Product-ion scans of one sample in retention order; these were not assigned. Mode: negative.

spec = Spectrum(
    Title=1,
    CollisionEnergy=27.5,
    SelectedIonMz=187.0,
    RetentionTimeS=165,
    ions=[(186.9, 100), (169.0, 1), (142.9, 1), (125.0, 2), (108.1, 3), (107.1, 46), (81.0, 27), (79.8, 27)]
)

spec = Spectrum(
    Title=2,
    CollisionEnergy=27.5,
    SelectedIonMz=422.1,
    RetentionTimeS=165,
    ions=[(406.2, 12), (405.1, 100), (378.2, 7), (287.0, 4)]
)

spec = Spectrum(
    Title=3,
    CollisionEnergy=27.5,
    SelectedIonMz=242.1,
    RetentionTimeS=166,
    ions=[(223.1, 1), (201.1, 7), (200.1, 100), (198.2, 3), (197.0, 2), (183.0, 2), (165.1, 1)]
)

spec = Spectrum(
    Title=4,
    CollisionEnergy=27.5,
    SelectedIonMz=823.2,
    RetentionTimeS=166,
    ions=[(813.0, 3), (807.1, 1), (806.2, 100), (804.2, 1), (791.3, 2), (789.3, 28), (422.1, 79), (405.1, 24), (400.2, 63), (383.1, 6)]
)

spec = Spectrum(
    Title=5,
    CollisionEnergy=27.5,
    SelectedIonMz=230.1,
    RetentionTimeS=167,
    ions=[(214.8, 2), (212.1, 6), (211.1, 5), (201.2, 2), (187.2, 6), (186.2, 29), (185.1, 27), (184.1, 9), (183.1, 2), (182.2, 1), (170.6, 2), (169.1, 2), (167.2, 2), (156.0, 1), (143.1, 1), (141.9, 3), (116.0, 4), (99.1, 2), (97.9, 7), (75.0, 3), (74.0, 100)]
)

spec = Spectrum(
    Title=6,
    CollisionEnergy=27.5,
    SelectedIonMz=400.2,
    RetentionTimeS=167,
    ions=[(383.1, 82), (207.0, 42), (192.1, 100), (190.0, 24), (150.0, 2), (146.1, 2)]
)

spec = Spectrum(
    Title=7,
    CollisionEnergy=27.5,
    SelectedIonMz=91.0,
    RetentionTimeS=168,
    ions=[(90.9, 100), (89.0, 4), (71.0, 9), (59.0, 7)]
)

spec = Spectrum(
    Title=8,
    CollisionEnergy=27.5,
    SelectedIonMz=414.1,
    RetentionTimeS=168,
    ions=[(398.0, 2), (397.0, 23), (396.1, 12), (391.7, 2), (384.4, 1), (383.3, 2), (371.3, 1), (370.2, 6), (369.3, 9), (356.2, 5), (355.1, 100), (354.2, 3), (353.1, 5), (352.2, 1), (351.3, 1), (341.1, 8), (339.1, 3), (338.1, 36), (337.1, 5), (336.1, 2), (333.9, 2), (326.2, 2), (325.4, 1), (293.3, 1), (283.2, 1), (282.1, 3), (190.0, 4)]
)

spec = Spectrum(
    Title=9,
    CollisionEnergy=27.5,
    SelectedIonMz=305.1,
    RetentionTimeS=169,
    ions=[(287.1, 3), (262.1, 15), (261.0, 100), (227.0, 2), (219.0, 1), (218.0, 8), (180.9, 2), (179.9, 8), (164.8, 6), (140.9, 2), (137.1, 1)]
)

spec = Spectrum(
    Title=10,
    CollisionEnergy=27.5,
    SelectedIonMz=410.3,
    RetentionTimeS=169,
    ions=[(394.0, 2), (393.3, 23), (392.2, 100), (391.1, 5), (367.3, 9), (366.2, 11), (365.4, 5), (364.5, 2), (360.0, 2), (348.4, 3), (335.7, 1), (282.1, 10), (281.2, 94), (264.1, 5), (263.1, 56), (260.2, 2), (252.0, 2), (243.0, 1), (220.1, 3), (219.0, 7), (146.1, 1), (128.0, 25)]
)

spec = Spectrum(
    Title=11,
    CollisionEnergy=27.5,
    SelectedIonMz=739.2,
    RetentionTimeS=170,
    ions=[(730.5, 20), (729.8, 65), (722.1, 20), (721.1, 92), (717.9, 3), (717.1, 19), (714.0, 1), (712.5, 1), (711.3, 7), (710.3, 12), (709.0, 30), (708.1, 100), (699.6, 18), (698.8, 14), (675.7, 2), (674.8, 3), (672.0, 1), (667.4, 1), (666.6, 4), (665.7, 6), (646.8, 3), (646.0, 14), (637.8, 2), (637.0, 4), (630.5, 1), (619.0, 1), (616.0, 2), (615.0, 3), (609.8, 1), (606.3, 1), (597.0, 1), (563.4, 3), (546.6, 2), (516.4, 2), (515.3, 4), (514.4, 3)]
)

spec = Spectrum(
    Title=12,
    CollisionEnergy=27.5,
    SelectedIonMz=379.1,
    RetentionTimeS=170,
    ions=[(361.3, 1), (335.1, 3), (334.3, 1), (217.1, 100)]
)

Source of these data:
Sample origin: Rattus norvegicus
MS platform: Thermo Q Exactive Orbitrap
Study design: Study of cerebral metabolite pools in rat brain after acute cocaine injection and after withdrawal following repeated cocaine, compared with controls.
Method: negative mode, reversed phase C18-PFP
Material: brain tissue
Run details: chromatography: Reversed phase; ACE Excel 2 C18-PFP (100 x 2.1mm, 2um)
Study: Cocaine administration and withdrawal
Accession: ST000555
